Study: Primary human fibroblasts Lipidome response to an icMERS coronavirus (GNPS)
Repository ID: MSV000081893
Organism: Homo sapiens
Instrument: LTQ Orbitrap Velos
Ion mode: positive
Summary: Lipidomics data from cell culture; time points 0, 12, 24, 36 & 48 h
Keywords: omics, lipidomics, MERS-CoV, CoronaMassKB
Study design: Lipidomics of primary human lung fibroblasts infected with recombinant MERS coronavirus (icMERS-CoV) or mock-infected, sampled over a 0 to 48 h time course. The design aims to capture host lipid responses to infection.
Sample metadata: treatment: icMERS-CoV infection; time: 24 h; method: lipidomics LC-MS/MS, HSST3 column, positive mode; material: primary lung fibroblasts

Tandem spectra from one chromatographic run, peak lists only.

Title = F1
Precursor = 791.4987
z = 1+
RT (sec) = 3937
Product m/z|rel_int
436.4861|100.0
418.4655|46.0
651.7067|44.5
607.6479|41.1
774.9835|33.2
435.4499|31.3
668.7115|26.0
775.6322|24.9
322.0056|18.3
417.4613|17.8
183.9881|15.0
773.9087|12.9
612.7812|9.5
606.6561|6.6
323.0162|5.9
605.6906|5.7
560.6454|4.6
749.4648|4.3
437.1610|4.2
184.9917|3.9
762.6964|3.3
264.3277|3.2
$$$$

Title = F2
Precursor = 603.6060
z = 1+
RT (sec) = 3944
Product m/z|rel_int
585.6981|100.0
252.2711|20.4
519.5821|13.7
463.5033|12.9
477.5471|12.7
421.4551|12.5
435.4794|12.0
449.4893|11.9
505.5478|10.9
393.4237|10.5
567.6617|10.4
253.2511|9.9
407.4251|9.4
533.5886|9.4
491.5473|8.4
365.3839|7.7
379.3833|7.4
351.3207|7.2
337.3322|6.9
547.6142|6.8
584.9734|6.2
323.3315|6.1
$$$$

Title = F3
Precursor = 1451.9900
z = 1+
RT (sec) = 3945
Product m/z|rel_int
891.6565|100.0
851.6567|96.3
1434.4014|70.8
877.6238|69.5
876.5688|67.8
879.6187|50.7
849.6498|46.7
875.7257|38.0
853.9718|36.6
1408.3767|35.5
577.3289|34.6
602.8014|33.5
576.0953|31.4
824.8459|24.8
1264.5325|24.2
848.7214|24.1
603.7899|23.5
1392.2291|23.3
865.7137|23.0
1433.7743|21.8
850.6918|21.7
1364.5179|21.3
$$$$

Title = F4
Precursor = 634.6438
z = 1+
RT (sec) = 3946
Product m/z|rel_int
617.7339|100.0
265.2669|25.2
266.2654|19.3
264.2767|14.2
605.7499|11.3
616.7789|10.9
618.6066|4.7
615.7756|4.5
267.2495|4.2
268.2914|3.6
369.4257|3.0
283.3088|2.7
269.2945|2.3
603.7806|1.9
604.7763|1.8
284.2866|1.7
282.3522|1.3
575.7132|1.2
$$$$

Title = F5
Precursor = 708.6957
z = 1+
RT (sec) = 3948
Product m/z|rel_int
650.7555|100.0
691.7941|95.5
690.8008|85.7
632.8076|47.1
409.4606|45.1
603.7632|33.7
652.5929|28.2
663.4276|27.6
673.7423|25.1
411.3679|23.8
689.7961|19.2
651.7307|18.6
621.8785|17.3
184.1442|11.4
645.8297|10.2
648.7148|8.6
581.4019|8.0
407.4361|7.7
672.8636|7.7
649.9246|7.3
582.5947|6.7
676.7998|6.4
$$$$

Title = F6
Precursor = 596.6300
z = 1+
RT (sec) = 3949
Product m/z|rel_int
578.7388|100.0
579.7079|92.1
296.3189|62.9
268.2912|52.3
324.3758|50.4
267.2857|49.0
295.3286|41.3
297.3002|31.7
201.1224|26.7
577.8555|25.9
561.7560|24.8
323.3617|22.9
239.2420|17.3
269.2462|17.2
325.3493|16.5
328.3951|15.9
240.2189|14.1
329.3961|11.6
560.6908|11.5
173.1795|8.3
521.6210|8.0
543.6853|7.4
$$$$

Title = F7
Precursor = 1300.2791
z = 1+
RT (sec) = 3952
Product m/z|rel_int
1283.3021|100.0
1284.5007|40.6
695.7042|37.4
1143.4901|25.2
1012.8168|23.5
694.6782|23.2
679.7228|22.5
1086.9950|22.2
746.7193|21.3
844.0245|20.9
667.4086|20.1
1227.2334|19.8
916.8763|19.5
676.7094|19.3
1258.5747|19.3
931.7561|19.1
1181.5050|19.0
696.7684|18.2
648.7347|18.1
639.4405|17.4
1213.2230|16.4
786.7822|16.2
$$$$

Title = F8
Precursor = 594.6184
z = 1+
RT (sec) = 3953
Product m/z|rel_int
295.3134|100.0
267.2852|87.9
323.3581|58.2
239.2759|34.5
576.7371|24.5
328.3920|19.3
309.3752|15.3
300.3480|13.5
310.3415|11.4
356.4333|11.3
577.6552|11.2
327.4023|4.4
559.6534|3.2
575.7333|2.9
268.1540|2.7
480.7030|2.5
270.3400|2.3
296.2234|2.3
534.5555|2.1
311.2867|2.1
324.3515|2.0
536.7310|1.9
$$$$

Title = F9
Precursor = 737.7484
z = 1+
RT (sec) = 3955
Product m/z|rel_int
719.7893|100.0
681.6885|57.2
720.7072|49.6
702.7781|46.8
679.8448|21.6
650.7799|18.9
677.7778|11.9
701.8541|10.9
639.6146|8.6
453.5460|8.6
613.7456|8.2
661.7104|8.0
184.0708|7.2
606.8652|6.2
719.1615|5.9
705.6984|5.6
632.7402|5.4
438.6886|5.1
620.8403|4.6
369.1958|4.6
674.9026|4.6
596.4511|4.4
$$$$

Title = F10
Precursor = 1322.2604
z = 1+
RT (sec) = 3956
Product m/z|rel_int
672.7510|100.0
1322.2544|19.0
1304.3126|18.8
1290.3158|6.7
1262.2734|6.0
713.7197|5.6
1119.1724|5.4
695.5841|5.1
714.6803|4.3
1264.1708|3.9
694.5280|3.9
697.7596|3.5
685.7019|3.3
1276.6598|3.2
1306.1967|3.2
1162.0542|3.1
575.3680|3.1
1220.3047|3.0
1288.3247|2.9
738.8710|2.8
935.9735|2.8
632.7979|2.7
$$$$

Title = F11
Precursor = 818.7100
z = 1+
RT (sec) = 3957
Product m/z|rel_int
184.0489|100.0
800.8898|31.3
185.0504|21.4
677.7302|10.1
186.0500|6.5
633.6724|3.8
800.1648|3.4
759.7507|2.5
801.8608|2.2
758.7981|1.8
786.9508|1.4
676.7837|1.2
783.0219|1.0
$$$$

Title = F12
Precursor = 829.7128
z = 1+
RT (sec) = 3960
Product m/z|rel_int
184.0960|100.0
811.9020|39.6
688.7600|23.6
811.1202|3.6
687.8833|2.3
797.9485|2.1
812.8871|1.4
185.2198|1.3
689.3801|1.3
770.0232|1.2
$$$$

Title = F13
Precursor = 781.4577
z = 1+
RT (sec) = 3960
Product m/z|rel_int
407.4627|100.0
389.4742|42.6
764.2991|36.5
340.0425|14.3
763.0640|3.8
725.7905|3.3
640.7271|2.9
406.1003|1.8
390.3086|1.4
746.7407|1.4
393.4726|1.4
408.2726|1.4
656.7769|1.3
657.8148|1.3
664.8607|1.3
722.7137|1.2
293.3291|1.2
762.1050|1.2
421.4709|1.1
$$$$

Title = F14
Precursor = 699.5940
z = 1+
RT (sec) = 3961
Product m/z|rel_int
429.3642|100.0
681.6788|45.8
357.3024|43.3
375.2904|15.2
681.0250|5.7
269.2476|4.8
447.4142|3.6
385.3748|2.6
411.3679|1.5
430.3325|1.3
428.4089|1.2
$$$$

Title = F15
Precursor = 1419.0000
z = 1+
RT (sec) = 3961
Product m/z|rel_int
1401.5255|100.0
1400.4116|54.6
1372.5223|36.6
767.6664|32.2
1377.4540|29.9
791.7441|28.3
825.6616|25.8
1057.0770|24.9
768.4988|24.8
1357.4460|24.4
1113.5613|22.3
1247.3536|21.1
1402.5381|20.6
812.8544|18.7
937.0226|18.6
1300.3546|18.5
884.7996|18.5
808.7039|18.5
844.6235|18.1
1287.4178|16.9
794.7306|16.8
1359.1941|16.7
$$$$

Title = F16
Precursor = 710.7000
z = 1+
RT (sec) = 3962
Product m/z|rel_int
654.6183|100.0
692.7825|64.8
652.7727|60.1
653.6658|28.9
693.7667|23.1
655.6079|14.9
691.8298|11.9
675.8317|11.8
647.8268|9.6
634.7871|7.4
674.8094|6.4
650.8383|5.5
657.6519|5.3
651.8635|5.0
439.4497|3.9
579.6752|3.9
467.5335|3.4
605.7496|3.4
493.5846|3.3
598.6184|3.1
623.9235|3.1
318.1237|2.9
$$$$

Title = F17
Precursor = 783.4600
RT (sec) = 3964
Product m/z|rel_int
766.2974|100.0
407.4372|80.9
409.4788|78.9
408.4688|68.8
389.4350|42.4
723.5813|35.6
391.4357|29.3
764.8866|21.9
724.6975|18.3
340.0065|17.4
184.0266|14.0
342.0269|12.0
341.0137|7.3
600.7206|6.3
599.6052|5.9
726.7146|5.4
725.7058|3.7
739.2305|3.5
642.7866|2.7
392.4051|2.4
747.7133|2.2
727.6532|2.1
$$$$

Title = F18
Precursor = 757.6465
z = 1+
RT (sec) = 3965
Product m/z|rel_int
739.8578|100.0
699.7231|64.8
738.8971|13.9
740.7562|13.6
697.7374|13.0
184.0457|11.3
616.6929|11.2
644.7281|11.1
698.7255|10.4
645.7249|10.1
626.8779|9.2
503.1584|9.0
640.9244|8.0
721.9038|7.9
725.8523|7.6
672.8408|7.4
711.9646|6.2
505.3505|6.2
281.0979|4.9
701.7635|4.5
724.8588|4.3
655.8619|4.0
$$$$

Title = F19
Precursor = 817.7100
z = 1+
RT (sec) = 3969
Product m/z|rel_int
184.0277|100.0
799.8477|31.0
185.0281|15.3
676.7347|10.3
186.0218|4.2
798.9149|1.8
800.8649|1.4
758.0793|1.3
$$$$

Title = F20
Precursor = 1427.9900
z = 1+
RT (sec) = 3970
Product m/z|rel_int
1410.4346|100.0
852.7323|90.6
1396.4463|64.7
1409.5176|59.3
850.7457|57.4
851.6500|56.8
853.7495|49.5
575.6987|46.3
826.7732|40.9
800.7257|40.9
1354.3729|32.4
1406.7578|32.3
855.8937|30.4
1370.2108|29.3
825.5415|29.1
823.7405|29.1
822.5947|27.4
803.7262|26.6
1411.1595|25.3
1368.6456|24.3
818.7310|23.1
849.8296|22.5
$$$$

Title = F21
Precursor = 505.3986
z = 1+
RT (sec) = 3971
Product m/z|rel_int
487.5761|100.0
473.3734|16.9
488.5442|16.0
421.5105|15.2
433.4030|13.7
151.0776|13.4
193.1952|10.3
165.2044|9.8
379.4614|9.6
337.3753|9.0
109.0380|8.9
253.1306|8.3
236.2266|8.3
309.3302|7.9
323.3801|7.9
250.3072|4.9
111.0999|4.1
251.3062|3.9
403.4477|3.6
225.2368|3.5
456.4049|3.3
249.3148|3.0
$$$$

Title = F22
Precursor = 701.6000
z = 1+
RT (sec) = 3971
Product m/z|rel_int
683.7496|100.0
430.4028|84.9
431.4091|84.4
682.7612|77.5
429.3882|51.8
358.3543|40.4
357.3373|30.0
359.3346|27.2
376.3536|12.2
377.3651|10.1
375.3551|8.3
269.2898|6.6
641.8723|5.1
681.7823|5.0
684.7829|3.8
643.8527|3.1
449.3918|3.0
640.8085|2.3
642.8571|2.3
665.8575|2.1
252.3068|1.8
387.4180|1.7
$$$$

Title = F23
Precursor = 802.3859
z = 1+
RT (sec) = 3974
Product m/z|rel_int
184.0432|100.0
661.7399|43.2
783.8885|27.3
784.8639|26.5
184.8634|7.6
742.8770|3.8
770.8188|3.4
766.9783|2.6
742.0857|2.4
785.8263|2.3
549.5470|2.3
769.9144|2.3
743.7760|2.1
765.9851|2.1
759.7800|2.0
756.9208|1.9
713.9408|1.7
520.4981|1.7
575.8658|1.6
538.5997|1.6
660.8087|1.6
699.8121|1.5
$$$$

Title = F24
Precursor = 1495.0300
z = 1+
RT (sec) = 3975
Product m/z|rel_int
901.6337|100.0
893.6638|91.7
894.7788|77.9
1477.5222|71.4
892.5966|58.0
875.6057|57.0
876.5757|50.2
897.6787|47.8
1214.4487|43.2
877.6962|36.4
1476.5492|29.0
1215.1823|28.4
904.7035|27.2
902.5337|26.0
895.6913|25.2
853.6466|23.3
866.6785|22.8
1463.6559|22.2
1377.2819|21.2
1283.0583|21.2
890.7058|20.8
1210.9611|20.4
$$$$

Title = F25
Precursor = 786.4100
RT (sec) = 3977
Product m/z|rel_int
184.0739|100.0
448.4398|46.4
768.9292|28.2
767.9603|27.2
339.3290|8.4
392.4842|8.3
601.5740|8.2
699.7679|6.3
769.9468|6.0
390.3043|4.9
725.9324|4.8
395.4778|4.2
645.6759|4.1
727.8029|3.1
728.8690|2.9
474.4820|2.8
476.4961|2.6
185.1951|2.6
654.9648|2.4
726.8787|2.4
532.6189|2.2
504.4791|2.1
$$$$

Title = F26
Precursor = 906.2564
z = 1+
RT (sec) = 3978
Product m/z|rel_int
359.0277|100.0
149.0445|85.9
285.0090|72.4
221.0836|69.3
299.0611|69.0
225.0422|65.2
355.0690|52.4
341.0170|50.3
239.0941|44.6
281.0505|43.4
167.0550|24.8
400.9836|20.6
344.9754|20.2
184.0728|19.5
418.9942|13.6
266.9982|10.3
415.0357|9.3
324.9859|9.0
207.0317|5.2
326.9640|5.1
147.0651|5.0
429.0877|4.7
$$$$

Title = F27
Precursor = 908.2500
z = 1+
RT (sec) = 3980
Product m/z|rel_int
355.0686|100.0
359.0272|89.9
221.0835|83.0
149.0443|81.2
225.0420|60.4
299.0608|58.4
357.0663|55.4
361.0248|51.3
239.0939|50.3
360.0280|46.6
356.0692|45.6
341.0166|43.9
281.0503|38.4
285.0088|37.4
429.0871|27.4
343.0156|25.1
167.0547|24.0
431.0856|22.9
300.0613|22.0
342.0175|18.7
222.0841|18.3
223.0797|17.5
$$$$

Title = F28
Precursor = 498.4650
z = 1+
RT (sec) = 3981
Product m/z|rel_int
498.4651|100.0
479.5367|0.6
269.3024|0.5
$$$$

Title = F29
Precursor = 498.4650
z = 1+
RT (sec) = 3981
Product m/z|rel_int
479.6512|100.0
$$$$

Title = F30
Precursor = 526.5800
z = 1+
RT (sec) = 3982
Product m/z|rel_int
526.5740|100.0
507.8684|35.7
508.8447|1.8
$$$$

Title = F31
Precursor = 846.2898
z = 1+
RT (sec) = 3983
Product m/z|rel_int
184.0727|100.0
221.0835|54.1
225.0421|45.7
239.0939|32.6
149.0443|30.6
299.0609|24.9
295.1021|17.4
281.0503|14.8
167.0549|8.6
185.0764|8.0
355.0689|7.2
369.1206|6.1
313.1125|4.0
207.0314|3.2
124.9996|2.5
359.0277|2.0
285.0087|2.0
209.0106|1.8
186.0771|1.7
227.0215|1.7
147.0654|1.7
$$$$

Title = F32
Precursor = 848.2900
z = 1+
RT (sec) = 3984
Product m/z|rel_int
221.0835|100.0
225.0420|82.8
184.0727|82.1
149.0443|67.6
239.0940|62.7
299.0607|39.8
295.1022|29.1
281.0503|22.2
222.0840|21.1
223.0803|20.3
167.0549|19.2
226.0420|18.4
227.0383|18.4
301.0577|15.8
240.0946|14.2
300.0610|13.3
241.0902|12.9
297.1001|10.4
355.0687|9.6
296.1023|8.2
283.0478|7.9
185.0765|7.6
$$$$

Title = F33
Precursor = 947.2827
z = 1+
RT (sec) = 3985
Product m/z|rel_int
929.1058|100.0
929.9731|59.2
912.0480|25.5
889.0271|16.6
886.9106|16.5
913.1683|14.6
845.9224|13.9
887.8555|13.0
898.0414|13.0
911.0149|11.0
796.8429|8.4
871.1259|7.7
897.2427|7.4
861.8160|7.2
930.5760|7.0
676.8624|7.0
914.9702|6.4
631.6934|6.1
884.1777|5.8
727.6753|5.8
817.1985|5.4
815.0280|5.3
$$$$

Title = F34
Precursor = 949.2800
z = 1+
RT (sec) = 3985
Product m/z|rel_int
931.0643|100.0
931.9917|83.7
913.9938|57.8
917.0046|29.5
932.9984|28.0
862.0717|25.6
890.9369|23.5
649.7125|22.5
912.8540|20.9
874.9812|19.3
876.0460|19.1
899.8745|14.5
918.0621|14.4
903.9104|13.9
849.0082|12.9
830.1683|11.5
592.6014|11.5
871.9520|10.9
599.7595|9.8
860.0139|9.7
919.1165|9.7
751.9393|9.6
$$$$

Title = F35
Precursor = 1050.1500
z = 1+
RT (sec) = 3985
Product m/z|rel_int
525.5784|100.0
526.5820|55.2
524.5751|48.0
268.2993|10.9
296.3305|9.8
297.3340|8.6
269.3026|7.8
507.5677|5.7
527.5854|3.6
508.5711|3.1
506.5647|2.8
298.3370|1.6
270.3058|1.3
272.2943|1.1
300.3254|1.1
$$$$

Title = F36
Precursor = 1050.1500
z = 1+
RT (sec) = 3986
Product m/z|rel_int
525.7081|100.0
524.8990|68.7
526.5894|48.3
527.3605|1.2
$$$$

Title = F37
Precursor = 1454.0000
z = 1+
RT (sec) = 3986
Product m/z|rel_int
1436.3630|100.0
851.6309|91.6
877.7166|77.0
879.7441|60.9
850.6552|52.1
865.6747|40.1
876.9813|39.8
878.6102|28.9
576.6193|25.9
852.5718|23.9
577.7881|19.1
843.8732|16.9
1220.4994|14.4
589.5711|14.3
1396.3752|11.8
893.7305|11.5
848.6763|11.1
1393.3685|10.7
891.5328|10.4
849.5074|10.3
1418.4438|9.6
1422.1266|9.6
$$$$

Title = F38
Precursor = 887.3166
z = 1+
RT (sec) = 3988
Product m/z|rel_int
868.9868|100.0
869.9694|62.8
827.0349|31.6
827.9391|29.6
871.0015|16.1
850.9241|14.0
829.9353|13.7
828.8613|13.3
851.9705|10.3
813.0121|9.1
799.8798|7.7
855.1216|7.4
842.8889|6.7
647.6494|6.2
843.7942|6.0
878.0493|5.9
855.9545|5.8
824.8799|5.7
395.3984|5.7
630.8092|5.5
307.2282|5.4
638.1014|5.0
$$$$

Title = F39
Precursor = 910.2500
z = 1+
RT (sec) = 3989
Product m/z|rel_int
149.0444|100.0
357.0668|98.8
361.0246|90.3
221.0835|75.3
355.0691|66.5
356.0691|66.5
359.0287|60.5
299.0608|59.4
225.0422|57.9
301.0581|46.4
239.0937|44.2
360.0279|42.7
343.0149|41.1
223.0796|37.4
358.0673|34.6
300.0613|34.0
341.0164|33.4
281.0501|31.4
431.0862|29.8
285.0091|29.3
222.0841|28.7
167.0545|26.2
$$$$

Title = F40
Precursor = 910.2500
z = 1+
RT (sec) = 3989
Product m/z|rel_int
431.1300|100.0
432.0954|56.8
430.1533|48.9
429.1212|47.9
357.0709|42.3
433.0768|39.8
355.0737|34.8
893.0979|29.7
356.1683|24.8
358.1522|19.9
343.0602|19.6
891.9799|17.6
341.0833|12.7
359.1630|11.9
342.0280|11.7
344.0250|10.6
281.1131|9.8
283.0874|8.8
505.1863|6.6
345.0800|5.9
282.0439|5.3
267.0470|4.6
$$$$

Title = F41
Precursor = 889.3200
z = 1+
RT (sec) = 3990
Product m/z|rel_int
871.9467|100.0
871.0791|93.2
831.8152|54.0
830.8564|50.5
830.0070|26.1
829.1952|19.3
857.9531|17.7
872.9838|17.2
532.8397|15.9
801.2010|14.1
690.8907|12.0
853.9857|11.7
813.5217|11.2
814.1414|11.1
852.8629|11.0
591.4398|10.8
844.1744|9.1
759.8962|8.4
789.0962|8.4
825.4064|7.8
649.6855|7.3
857.0884|7.1
$$$$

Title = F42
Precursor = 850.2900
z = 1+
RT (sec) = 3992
Product m/z|rel_int
184.0726|100.0
221.0835|43.8
225.0420|42.5
149.0443|35.4
239.0939|27.2
223.0801|22.2
227.0381|20.4
222.0835|17.2
241.0904|16.4
226.0418|14.3
299.0606|14.2
301.0578|13.2
151.0407|10.0
167.0551|9.7
240.0948|9.4
297.0991|9.3
295.1030|8.6
281.0502|7.7
283.0476|7.6
300.0620|7.3
150.0431|6.2
296.1038|4.9
$$$$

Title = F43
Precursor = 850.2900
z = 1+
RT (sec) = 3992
Product m/z|rel_int
371.2396|100.0
833.2612|82.3
297.1194|70.9
221.0904|70.2
223.0823|54.4
295.1288|51.1
370.1389|48.6
369.1424|48.5
296.1341|48.4
222.1501|34.9
372.2528|31.9
832.0905|25.7
373.2734|24.9
184.0742|21.7
207.0312|20.5
298.2309|20.1
791.8417|17.1
283.1426|16.7
281.0479|16.0
208.9822|15.7
282.2084|14.7
445.2249|13.6
$$$$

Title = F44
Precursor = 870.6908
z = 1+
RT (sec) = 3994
Product m/z|rel_int
184.0940|100.0
852.9883|29.1
852.0155|13.9
685.8560|9.0
811.7773|7.3
810.7809|6.9
812.8429|5.2
827.7743|4.8
838.9076|4.4
729.8734|3.7
826.9844|3.5
853.9921|3.4
834.9928|3.2
751.9143|2.6
606.7267|2.4
757.8739|2.3
837.9156|2.2
504.5876|2.1
824.9208|1.6
783.0676|1.5
613.5945|1.5
758.8345|1.4
$$$$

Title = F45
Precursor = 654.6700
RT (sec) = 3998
Product m/z|rel_int
636.6545|100.0
598.4449|25.5
285.2973|22.4
284.2940|15.4
303.3080|10.5
267.2869|9.1
286.2998|8.1
618.6455|7.6
302.3034|7.3
369.3903|7.2
266.2840|6.9
115.0752|5.4
304.3116|3.7
370.3960|3.5
109.1008|3.4
368.3874|3.2
95.0856|2.9
635.6849|2.8
523.5615|2.6
111.1167|2.6
597.4360|2.5
278.2815|2.2
$$$$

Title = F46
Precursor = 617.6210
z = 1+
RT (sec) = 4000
Product m/z|rel_int
599.7294|100.0
365.3610|13.6
323.3021|11.6
351.3752|11.0
309.2948|10.8
449.4344|10.3
393.4174|10.3
337.3265|9.9
435.4186|9.7
267.2378|9.3
253.2209|9.0
581.6788|8.6
281.2371|8.5
421.4788|8.5
477.5420|8.2
533.6807|8.1
561.6411|7.7
571.6793|7.7
463.5108|7.4
295.2892|7.2
505.5902|6.9
547.6234|6.6
$$$$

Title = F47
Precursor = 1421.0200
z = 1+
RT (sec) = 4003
Product m/z|rel_int
1403.3811|100.0
1361.2374|60.9
1402.3942|39.5
742.4358|26.7
1404.1827|22.3
847.2573|19.4
896.9663|18.4
871.7413|18.1
816.5302|17.9
1389.2271|17.6
1385.3835|17.1
848.6166|17.1
1153.0076|17.1
1412.7737|16.8
814.7098|16.3
1377.4210|16.1
1029.0110|15.4
794.7545|15.3
800.7889|15.0
812.3783|14.7
1359.5869|14.4
860.4607|13.6
$$$$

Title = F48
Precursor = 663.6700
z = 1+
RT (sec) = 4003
Product m/z|rel_int
495.2639|100.0
551.3266|51.3
439.2022|16.2
607.3889|11.9
95.0853|1.9
123.1167|1.4
109.1007|1.3
383.1330|1.2
645.6796|1.0
$$$$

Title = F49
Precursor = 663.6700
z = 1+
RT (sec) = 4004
Product m/z|rel_int
607.4952|100.0
551.4441|13.8
645.7444|8.4
646.8120|2.7
608.5127|2.6
606.1758|1.3
$$$$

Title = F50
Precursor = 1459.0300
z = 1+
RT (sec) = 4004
Product m/z|rel_int
1440.4072|100.0
1441.3423|96.4
1399.4584|39.0
637.6016|28.6
884.7810|27.8
832.8145|27.6
748.6086|27.3
885.5277|26.4
867.7236|26.2
1442.1993|25.1
1384.6180|21.6
850.9313|21.0
1255.0378|20.4
1400.9290|20.4
1365.6075|18.3
1425.1665|17.6
727.9014|17.4
1398.4813|17.3
935.3737|17.2
865.5942|16.6
634.5062|15.7
881.4991|15.6
$$$$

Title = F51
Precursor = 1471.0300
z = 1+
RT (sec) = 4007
Product m/z|rel_int
897.6696|100.0
1453.4478|87.6
877.3674|82.9
871.6366|49.3
875.6367|40.4
1452.6862|37.3
893.7577|34.7
869.7344|31.3
895.6293|29.4
892.6503|28.7
879.6554|28.6
1214.7301|27.5
862.7185|26.4
846.6753|23.1
1417.9940|17.1
896.4858|16.1
891.1013|15.7
898.7448|15.3
605.6907|14.1
867.7045|13.8
1438.4261|13.0
1216.0436|12.9
$$$$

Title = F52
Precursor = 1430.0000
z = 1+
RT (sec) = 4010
Product m/z|rel_int
1412.4518|100.0
853.7568|42.2
852.6814|35.9
1411.7853|29.5
578.6182|25.9
819.8926|20.6
880.6309|19.8
851.6689|17.2
726.7714|16.1
820.8695|16.0
1182.4301|14.7
1370.3547|14.6
879.7177|14.2
824.5634|13.9
803.9490|13.9
1060.0868|13.2
826.6268|13.2
1372.4563|13.0
1386.5056|12.4
1394.3881|12.0
628.6988|11.1
1200.3875|10.7
$$$$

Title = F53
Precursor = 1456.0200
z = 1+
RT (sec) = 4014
Product m/z|rel_int
1438.2074|100.0
879.7242|69.3
878.6758|64.8
577.6898|49.7
853.7260|47.1
877.7010|39.5
1396.2249|35.9
880.6661|33.3
852.7035|27.4
845.7874|26.7
851.6066|26.7
576.7683|26.1
603.7029|26.0
854.6119|24.0
893.6327|23.4
602.5764|22.0
881.6852|21.2
1424.6598|20.8
849.4243|20.4
639.5457|18.2
876.7354|17.2
850.6862|17.1
$$$$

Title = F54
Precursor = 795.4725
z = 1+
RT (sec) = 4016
Product m/z|rel_int
184.0728|100.0
264.2679|37.4
265.2711|22.0
185.0764|9.7
777.7083|5.0
340.0039|4.4
109.1012|4.2
252.2680|4.0
282.2787|3.8
95.0855|3.7
97.1010|3.1
123.1165|3.0
739.6090|3.0
664.7308|2.7
253.2720|2.6
599.4215|2.6
654.5508|2.3
683.5116|1.8
617.6454|1.7
124.9996|1.6
111.1165|1.5
149.0601|1.5
$$$$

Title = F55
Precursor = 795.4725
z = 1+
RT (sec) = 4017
Product m/z|rel_int
421.4307|100.0
777.8569|42.8
778.5559|33.4
615.7045|29.2
739.7277|28.5
614.7303|27.3
654.6307|21.8
264.2849|21.2
776.9946|14.1
632.7572|11.9
184.0609|11.5
633.7599|11.4
339.9871|11.1
736.6333|10.4
616.8226|7.9
265.2637|7.7
738.8636|7.1
735.8342|5.6
617.8490|4.5
737.7518|3.8
653.6262|3.2
655.6338|3.2
$$$$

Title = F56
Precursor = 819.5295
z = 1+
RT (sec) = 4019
Product m/z|rel_int
463.5517|100.0
184.0677|32.4
802.0619|29.5
800.9281|18.0
322.0755|15.1
802.7843|12.7
634.7976|8.1
185.1493|5.7
678.5522|3.5
760.8748|2.7
787.8281|2.5
759.7263|2.5
444.7223|2.4
784.0254|2.3
186.1210|2.3
763.8514|2.1
633.0372|2.1
563.7891|2.1
549.7994|1.8
633.7487|1.8
759.0554|1.6
552.7684|1.5
$$$$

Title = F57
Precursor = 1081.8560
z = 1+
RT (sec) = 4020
Product m/z|rel_int
473.3493|100.0
445.3174|29.5
606.5518|12.5
95.0846|10.2
297.0237|9.6
184.0732|9.0
418.6642|8.7
456.3132|8.6
1064.0194|8.4
772.8924|7.8
540.7507|7.6
825.3518|7.2
259.1455|7.1
389.0057|7.0
932.2651|7.0
570.1954|6.9
213.0938|6.8
296.1208|6.3
442.3799|6.2
400.8954|5.8
257.1888|5.7
$$$$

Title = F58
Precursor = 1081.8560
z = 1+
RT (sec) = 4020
Product m/z|rel_int
1064.1959|100.0
473.3576|52.2
1063.2653|44.5
605.6570|36.2
781.6870|36.1
1050.1624|27.4
606.7404|27.4
445.4600|23.2
474.4365|23.0
1023.7185|16.5
1022.1080|15.4
505.4402|14.9
604.7768|12.7
1065.1943|12.0
1046.2024|12.0
780.9480|11.4
1053.0548|11.0
669.3790|9.8
1020.3463|8.7
1049.1237|8.4
966.2134|8.1
479.4938|7.6
$$$$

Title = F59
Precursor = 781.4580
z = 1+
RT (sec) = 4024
Product m/z|rel_int
407.4777|100.0
389.4524|43.6
764.0027|30.9
764.6577|22.9
340.0686|15.1
762.8616|14.1
392.4424|8.2
721.5316|7.3
640.7859|6.2
725.8359|5.8
656.8196|5.1
393.3707|4.5
722.7440|4.4
746.8868|3.9
390.3526|3.1
184.0910|2.8
724.8237|2.7
420.5166|2.7
406.2052|2.6
639.7887|2.0
524.6658|2.0
657.8630|1.9
$$$$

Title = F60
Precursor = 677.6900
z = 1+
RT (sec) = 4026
Product m/z|rel_int
659.8093|100.0
660.8210|26.5
658.9170|16.8
621.6432|14.3
617.7725|12.8
641.8004|10.1
619.7253|9.2
546.6585|8.8
649.8575|7.2
616.9329|5.4
642.8923|5.2
645.7605|4.7
618.7740|4.1
631.7225|3.7
337.3865|3.2
605.8019|3.1
590.7913|2.8
632.7714|2.7
603.7632|2.6
589.6630|2.6
339.3859|2.5
601.7640|2.4
$$$$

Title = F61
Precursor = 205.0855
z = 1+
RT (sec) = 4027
Product m/z|rel_int
149.1823|100.0
187.1328|60.3
163.1761|26.4
164.1652|24.5
161.2032|7.4
147.1602|6.2
150.0535|6.0
177.1827|5.4
188.1288|4.7
104.0506|1.7
$$$$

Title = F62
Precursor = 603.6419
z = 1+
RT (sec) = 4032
Product m/z|rel_int
585.7228|100.0
265.2560|40.2
545.6620|19.6
584.8343|14.7
561.6813|13.5
529.6211|13.4
586.6929|11.8
519.6175|10.8
321.2892|9.3
547.6771|7.6
567.6416|7.5
393.4280|5.4
543.6595|5.0
165.1105|4.9
309.3726|4.8
263.2538|4.7
505.5919|4.3
571.6281|4.1
336.4109|4.1
379.3574|4.0
267.2726|4.0
557.7725|3.9
$$$$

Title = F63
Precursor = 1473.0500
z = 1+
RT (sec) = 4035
Product m/z|rel_int
897.6288|100.0
871.5782|94.1
898.5525|80.6
1455.4091|67.3
853.7915|45.4
899.6941|39.4
1456.2046|39.0
879.4899|38.9
874.4882|38.3
1413.7389|35.9
881.6635|35.6
872.6912|34.7
886.6665|30.5
877.6379|29.0
851.7645|27.4
824.6222|26.5
873.7736|26.3
849.6838|25.6
1413.0631|23.8
864.8190|23.1
1116.6539|21.5
869.0803|21.1
$$$$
